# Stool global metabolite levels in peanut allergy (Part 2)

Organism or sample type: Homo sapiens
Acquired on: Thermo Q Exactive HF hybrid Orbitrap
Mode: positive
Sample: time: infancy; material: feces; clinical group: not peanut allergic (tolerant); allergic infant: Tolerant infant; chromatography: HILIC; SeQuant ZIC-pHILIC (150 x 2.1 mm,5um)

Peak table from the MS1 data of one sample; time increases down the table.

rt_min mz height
7.71 304.1744 1.0e5
7.74 384.2146 4.5e5
7.74 284.1360 4.4e5
7.74 141.0051 4.2e5
7.74 152.0708 3.4e5
7.74 141.0830 3.1e5
7.74 162.1126 2.9e5
7.74 232.1279 2.7e5
7.74 243.1350 2.5e5
7.74 228.1432 2.4e5
7.74 232.1186 2.3e5
7.74 324.1274 1.7e5
7.74 329.1436 1.6e5
7.74 272.1123 1.5e5
7.74 291.0689 1.3e5
7.76 384.2111 6.2e5
7.76 215.1017 4.1e5
7.76 218.1023 3.3e5
7.76 178.1076 3.2e5
7.76 299.1220 3.2e5
7.76 280.1373 2.7e5
7.76 152.1283 2.6e5
7.76 220.1189 2.2e5
7.76 239.1126 2.0e5
7.76 167.0565 2.0e5
7.76 219.0982 1.7e5
7.76 261.1493 1.7e5
7.76 421.3036 1.7e5
7.76 124.0527 1.6e5
7.76 307.1490 1.3e5
7.76 379.1730 1.3e5
7.79 269.0888 6.2e5
7.79 268.1048 3.8e5
7.79 368.2522 3.7e5
7.79 268.1025 3.7e5
7.79 266.1245 3.3e5
7.79 299.1250 3.1e5
7.79 204.1233 3.1e5
7.79 146.9807 2.3e5
7.79 180.1596 2.0e5
7.79 168.0900 1.6e5
7.82 232.1299 3.1e5
7.82 140.6698 2.8e5
7.82 156.0657 2.5e5
7.82 140.6995 2.4e5
7.82 141.0856 1.9e5
7.82 379.1686 1.8e5
7.82 250.1281 1.6e5
7.82 141.0447 1.4e5
7.85 152.0569 6.2e5
7.85 204.0333 6.0e5
7.85 141.1261 4.3e5
7.85 84.0446 3.9e5
7.85 213.0985 3.7e5
7.85 361.2056 3.6e5
7.85 236.1827 3.5e5
7.85 241.1555 2.9e5
7.85 187.0791 2.8e5
7.85 173.0921 2.2e5
7.85 123.0798 1.9e5
7.85 337.1602 1.9e5
7.87 116.0709 4.5e5
7.87 140.6683 4.4e5
7.87 429.1461 4.0e5
7.87 141.4651 3.8e5
7.87 101.0603 2.9e5
7.87 182.1027 2.9e5
7.87 174.0764 1.9e5
7.87 315.1299 1.6e5
7.87 203.3954 1.6e5
7.87 204.7807 1.3e5
7.89 217.1191 3.7e5
7.89 187.0580 3.5e5
7.89 361.2019 3.2e5
7.89 259.1773 3.2e5
7.89 429.1498 2.7e5
7.89 373.2306 2.7e5
7.89 203.1392 2.7e5
7.89 253.1305 2.6e5
7.89 360.1995 2.4e5
7.89 405.2050 2.3e5
7.89 355.2205 2.1e5
7.89 295.2029 2.0e5
7.89 248.1114 1.9e5
7.89 715.4227 1.5e5
7.89 533.2319 1.2e5
7.92 163.1328 5.4e5
7.92 365.1535 5.2e5
7.92 129.0550 5.1e5
7.92 365.1570 2.9e5
7.92 131.0837 2.9e5
7.92 230.1032 2.7e5
7.92 238.1265 2.3e5
7.92 253.1279 2.3e5
7.92 250.1639 2.3e5
7.92 243.1323 2.0e5
7.92 295.1998 2.0e5
7.92 153.0662 2.0e5
7.92 868.5037 1.9e5
7.92 145.0497 1.9e5
